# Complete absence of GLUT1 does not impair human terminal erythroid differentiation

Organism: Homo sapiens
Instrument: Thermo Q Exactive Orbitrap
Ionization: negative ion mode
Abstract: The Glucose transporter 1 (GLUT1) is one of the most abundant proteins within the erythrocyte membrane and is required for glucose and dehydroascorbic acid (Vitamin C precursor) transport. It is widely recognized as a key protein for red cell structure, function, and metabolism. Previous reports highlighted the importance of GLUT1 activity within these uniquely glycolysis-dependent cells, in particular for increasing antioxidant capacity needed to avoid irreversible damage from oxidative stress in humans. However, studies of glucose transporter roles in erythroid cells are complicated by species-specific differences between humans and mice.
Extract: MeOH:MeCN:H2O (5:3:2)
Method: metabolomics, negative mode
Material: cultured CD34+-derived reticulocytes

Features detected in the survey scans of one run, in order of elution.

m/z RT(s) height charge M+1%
97.930 168 6.4e3 - -
241.062 168 5.2e3 - -
241.108 168 4.9e3 - -
305.248 168 3.6e4 - -
859.536 168 1.8e4 1 51
721.502 169 8.1e3 - -
227.165 169 5.1e3 - -
199.850 169 1.2e4 - -
551.197 169 1.2e4 - -
848.445 169 1.1e4 - -
294.830 169 8.9e3 - -
229.107 169 5.2e3 - -
103.038 169 4.4e3 - -
151.888 169 3.3e4 - -
585.198 169 3.0e4 1 47
529.279 169 3.0e4 - -
120.895 169 2.9e4 - -
590.338 169 2.4e4 1 20
192.910 169 2.3e4 - -
196.902 169 2.2e4 - -
234.819 169 2.1e4 - -
441.263 169 2.0e4 - -
131.989 169 1.8e4 - -
166.883 169 1.5e4 - -
192.926 169 1.5e4 - -
238.912 169 1.5e4 - -
248.080 169 1.4e4 - -
484.281 169 1.2e4 - -
407.316 169 1.0e4 - -
654.461 169 5.4e3 - -
175.078 169 4.6e3 - -
808.513 170 2.9e4 - -
218.852 170 2.9e4 - -
180.032 170 2.8e4 - -
309.174 170 1.5e4 - -
93.000 170 1.0e4 - -
595.888 170 9.7e3 - -
743.499 170 9.4e3 - -
890.474 170 8.3e3 - -
116.904 170 8.2e3 - -
113.925 170 8.1e3 - -
313.165 170 7.9e3 - -
367.243 170 7.8e3 - -
316.890 170 7.7e3 - -
154.964 170 7.3e3 - -
629.491 170 6.7e3 - -
215.859 170 5.7e3 - -
113.059 170 5.6e3 - -
182.987 170 5.4e3 - -
340.203 170 1.4e4 - -
237.098 170 1.1e4 - -
607.257 170 1.0e4 - -
528.283 170 9.3e3 - -
199.097 170 7.5e3 - -
185.154 170 7.2e3 - -
85.028 170 5.9e3 - -
239.128 170 5.7e3 - -
163.060 170 5.1e3 - -
481.331 171 3.5e4 1 36
863.565 171 1.0e4 - -
102.325 171 6.9e3 - -
683.447 171 6.1e3 - -
341.269 171 1.7e4 - -
457.257 171 7.5e3 - -
139.013 171 4.5e3 - -
530.282 171 1.4e4 - -
775.541 171 1.3e4 - -
799.550 171 1.0e4 - -
755.526 171 9.9e3 - -
822.649 171 9.0e3 - -
200.858 171 5.6e3 - -
746.136 171 5.5e3 - -
558.318 171 5.3e3 - -
119.931 171 4.9e3 - -
713.487 172 8.4e3 - -
669.298 172 5.0e3 - -
757.523 172 4.6e3 - -
158.125 173 8.4e3 - -
115.075 173 7.9e3 - -
327.180 173 7.6e3 - -
616.358 173 7.4e3 - -
421.148 173 7.1e3 - -
148.894 173 6.9e3 - -
682.549 173 6.5e3 - -
117.054 173 6.4e3 - -
241.108 173 5.0e3 - -
483.278 173 3.7e4 - -
242.176 173 2.9e4 - -
353.199 173 1.7e4 - -
821.646 173 1.3e4 - -
570.330 173 1.2e4 - -
647.305 173 1.2e4 - -
665.316 173 1.1e4 - -
605.397 173 1.1e4 - -
571.326 173 1.1e4 - -
298.156 173 9.7e3 - -
399.251 173 8.9e3 - -
530.324 173 7.8e3 - -
823.645 173 7.3e3 - -
889.577 173 6.7e3 - -
743.541 173 6.6e3 - -
141.922 173 6.4e3 - -
99.043 173 5.9e3 - -
756.526 173 5.5e3 - -
398.258 173 5.1e3 - -
611.328 173 7.3e3 - -
125.096 173 6.6e3 - -
614.357 174 4.9e4 - -
136.897 174 4.1e4 - -
529.138 174 3.9e4 - -
110.998 174 2.4e4 - -
706.573 174 1.6e4 - -
171.047 174 1.4e4 - -
138.894 174 1.4e4 - -
515.281 174 1.3e4 - -
873.458 174 1.2e4 - -
136.963 174 9.2e3 - -
337.205 174 9.2e3 - -
236.096 174 8.6e3 - -
90.008 174 6.7e3 - -
79.956 174 6.2e3 - -
224.032 174 5.5e3 - -
236.816 174 7.2e3 - -
421.226 174 5.5e3 - -
417.340 175 4.3e4 - -
533.454 175 2.6e4 - -
337.236 175 1.9e4 - -
149.993 175 1.0e4 - -
72.991 175 8.1e3 - -
155.000 175 6.5e3 - -
353.163 175 3.2e4 - -
248.973 175 2.0e4 - -
561.437 175 1.9e4 - -
461.203 175 1.2e4 - -
776.554 175 1.0e4 - -
651.287 175 9.6e3 - -
144.922 175 7.3e3 - -
495.317 176 1.7e4 - -
122.023 176 1.1e4 - -
673.481 176 9.5e3 - -
790.594 176 7.8e3 - -
159.974 176 7.3e3 - -
127.039 176 5.9e3 - -
323.220 176 4.7e4 - -
897.812 176 3.3e4 1 67
160.942 176 1.9e4 - -
705.478 176 1.8e4 - -
118.014 176 1.3e4 - -
613.558 176 1.2e4 - -
418.343 176 1.1e4 - -
201.076 176 8.2e3 - -
68.012 176 7.8e3 - -
313.191 176 2.0e4 - -
191.107 176 1.8e4 - -
672.956 176 1.7e4 - -
71.012 176 1.7e4 - -
595.888 176 1.4e4 - -
195.044 176 1.0e4 - -
116.961 176 7.6e3 - -
175.078 176 5.5e3 - -
145.049 177 5.8e3 - -
671.949 177 2.8e4 - -
700.480 177 2.2e4 - -
709.462 177 2.0e4 - -
381.174 177 2.0e4 - -
581.873 177 1.9e4 - -
755.641 177 1.8e4 - -
327.254 177 1.8e4 - -
377.236 177 1.7e4 - -
885.550 177 1.3e4 - -
421.148 177 8.9e3 - -
443.258 177 8.6e3 - -
199.133 177 7.8e3 - -
299.259 177 7.0e3 - -
173.117 177 6.7e3 - -
175.042 177 5.4e3 - -
696.454 178 1.5e4 - -
269.212 178 1.0e4 - -
349.235 178 1.2e4 - -
171.065 178 9.2e3 - -
693.474 178 9.0e3 - -
189.058 178 6.1e3 - -
436.283 178 6.0e3 - -
378.303 179 9.2e3 - -
594.881 179 7.0e3 - -
213.055 179 5.6e3 - -
816.573 179 5.2e3 - -
250.144 179 9.1e3 - -
447.332 179 8.6e3 - -
716.523 179 7.8e3 - -
536.404 179 7.7e3 - -
158.081 179 5.1e3 - -
97.064 179 6.6e3 - -
713.488 180 1.3e4 - -
799.549 180 1.0e4 - -
279.233 180 9.7e3 - -
525.310 180 8.9e3 - -
475.391 180 8.0e3 - -
227.092 180 7.6e3 - -
715.609 180 7.5e3 - -
150.001 180 6.8e3 - -
299.149 180 6.8e3 - -
99.007 180 6.7e3 - -
778.570 180 6.7e3 - -
185.154 180 5.7e3 - -
136.963 180 5.3e3 - -
158.974 180 3.8e4 - -
751.547 180 1.0e4 - -
683.447 180 9.8e3 - -
718.988 180 8.5e3 - -
691.463 180 7.3e3 - -
678.453 180 7.3e3 - -
828.575 180 7.2e3 - -
313.165 180 7.0e3 - -
598.369 180 7.0e3 - -
474.221 180 6.9e3 - -
110.897 180 6.7e3 - -
706.483 180 6.6e3 - -
596.120 180 6.5e3 - -
405.286 180 5.8e3 - -
399.251 180 5.7e3 - -
423.074 180 5.3e3 - -
392.283 180 5.0e3 - -
158.911 180 8.1e3 - -
257.139 180 6.6e3 - -
128.931 180 5.9e3 - -
702.542 181 8.3e3 - -
118.028 181 7.1e3 - -
267.233 181 1.2e4 - -
351.072 181 6.7e3 - -
403.306 181 5.8e3 - -
593.392 181 5.1e3 - -
427.233 182 1.8e4 - -
381.228 182 1.4e4 - -
581.371 182 1.0e4 - -
417.205 182 9.4e3 - -
848.588 182 8.5e3 - -
135.944 182 8.5e3 - -
669.298 182 6.9e3 - -
298.046 182 6.5e3 - -
645.130 182 4.4e4 1 67
297.047 182 3.1e4 - -
315.075 182 2.3e4 - -
655.159 182 2.3e4 1 45
212.998 182 1.4e4 - -
672.149 182 1.1e4 - -
902.520 182 8.6e3 - -
889.472 182 8.3e3 - -
655.457 182 7.0e3 - -
103.038 182 6.2e3 - -
168.998 182 7.1e3 - -
182.988 182 5.4e3 - -
307.264 183 3.1e4 - -
823.577 183 9.5e3 - -
150.888 183 8.2e3 - -
679.461 183 8.0e3 - -
904.536 183 6.4e3 - -
759.508 183 5.9e3 - -
258.864 183 5.8e3 - -
639.127 183 5.6e3 - -
162.932 183 5.0e3 - -
126.903 183 1.6e4 - -
479.374 183 1.2e4 - -
704.470 183 9.8e3 - -
462.299 184 1.1e4 - -
770.569 184 6.7e3 - -
845.566 184 5.3e3 - -
294.182 184 4.8e3 - -
536.405 184 8.5e3 - -
754.571 184 8.5e3 - -
850.600 184 8.4e3 - -
355.285 184 7.6e3 - -
716.523 184 7.0e3 - -
818.590 184 1.1e4 1 54
833.609 184 9.2e3 - -
785.506 184 8.0e3 - -
622.487 184 7.5e3 - -
726.494 184 6.2e3 - -
373.277 184 5.1e3 - -
599.544 185 1.9e4 1 50
367.358 185 1.2e4 - -
707.573 185 1.1e4 - -
727.547 185 9.9e3 - -
116.961 185 9.6e3 - -
910.453 185 8.9e3 1 77
234.819 185 8.5e3 - -
780.566 185 7.9e3 - -
704.972 185 7.1e3 - -
138.894 185 6.9e3 - -
243.160 185 6.3e3 - -
121.942 185 5.7e3 - -
594.881 185 5.6e3 - -
351.220 185 4.6e3 - -
185.060 185 1.4e4 - -
173.117 185 8.4e3 - -
198.063 185 8.4e3 - -
155.070 185 8.1e3 - -
255.196 185 8.0e3 - -
155.000 185 7.7e3 - -
145.086 185 7.2e3 - -
179.988 185 7.2e3 - -
136.963 185 7.1e3 - -
141.927 185 7.1e3 - -
317.779 185 6.2e3 - -
163.042 185 5.9e3 - -
79.956 185 5.7e3 - -
116.899 185 5.6e3 - -
701.534 185 1.1e4 - -
499.089 185 9.4e3 - -
581.355 185 9.3e3 - -
643.575 185 7.5e3 - -
852.484 185 6.5e3 - -
267.143 185 6.2e3 - -
299.098 185 5.6e3 - -
596.121 185 5.5e3 - -
99.007 185 4.8e3 - -
144.065 186 7.2e3 - -
819.551 186 6.6e3 - -
904.534 186 6.9e3 - -
211.133 186 6.1e3 - -
258.864 186 5.8e3 - -
166.013 187 1.0e4 - -
751.547 187 8.6e3 - -
213.185 187 8.1e3 - -
158.081 187 7.8e3 - -
229.107 187 6.5e3 - -
539.326 187 5.9e3 - -
507.121 187 5.6e3 - -
642.575 187 3.3e4 - -
393.277 187 2.6e4 - -
403.306 187 2.4e4 1 33
417.322 187 1.5e4 - -
785.669 187 1.4e4 - -
786.672 187 1.2e4 - -
433.332 187 1.0e4 - -
611.328 187 9.6e3 - -
122.031 187 8.9e3 - -
691.463 187 6.2e3 - -
655.421 187 3.1e4 - -
395.274 187 9.8e3 - -
462.116 187 5.1e3 - -
136.897 188 2.9e4 - -
967.569 188 1.6e4 1 48
199.097 188 8.5e3 - -
127.039 188 6.5e3 - -
167.019 188 5.6e3 - -
143.034 188 5.6e3 - -
197.013 189 8.1e3 - -
259.118 189 7.0e3 - -
295.264 189 5.3e3 - -
333.280 189 2.2e4 - -
357.122 189 5.9e3 - -
150.001 189 4.9e3 - -
599.544 189 2.1e4 1 45
761.581 189 6.5e3 - -
754.572 189 6.3e3 - -
135.044 190 8.8e3 - -
161.044 190 7.0e3 - -
326.187 190 2.7e4 - -
168.988 190 2.0e4 - -
297.279 190 1.5e4 - -
760.513 190 9.8e3 - -
702.543 190 8.6e3 - -
622.488 190 8.6e3 - -
885.549 190 8.5e3 - -
828.574 190 8.4e3 - -
257.102 190 6.7e3 - -
103.038 190 6.7e3 - -
742.502 190 6.6e3 - -
488.269 190 6.2e3 - -
248.080 190 1.5e4 - -
776.553 190 1.1e4 - -
90.026 190 8.3e3 - -
669.298 190 6.5e3 - -
571.436 191 8.5e3 - -
73.028 191 6.0e3 - -
311.295 191 5.7e3 - -
770.569 191 5.1e3 - -
877.508 192 1.3e4 - -
910.454 192 1.1e4 - -
547.421 192 8.7e3 - -
718.989 192 8.7e3 - -
792.532 192 8.3e3 - -
535.350 192 6.8e3 - -
295.264 192 1.5e4 - -
159.029 192 8.8e3 - -
743.542 192 7.3e3 - -
655.456 192 7.0e3 - -
598.370 192 6.7e3 - -
299.259 192 6.0e3 - -
780.565 192 5.5e3 - -
113.059 192 6.7e3 - -
115.948 192 5.8e3 - -
728.559 193 1.1e4 - -
475.382 193 8.7e3 - -
790.593 193 8.7e3 - -
791.556 193 6.1e3 - -
847.581 193 1.3e4 - -
611.329 193 7.6e3 - -
213.185 193 7.4e3 - -
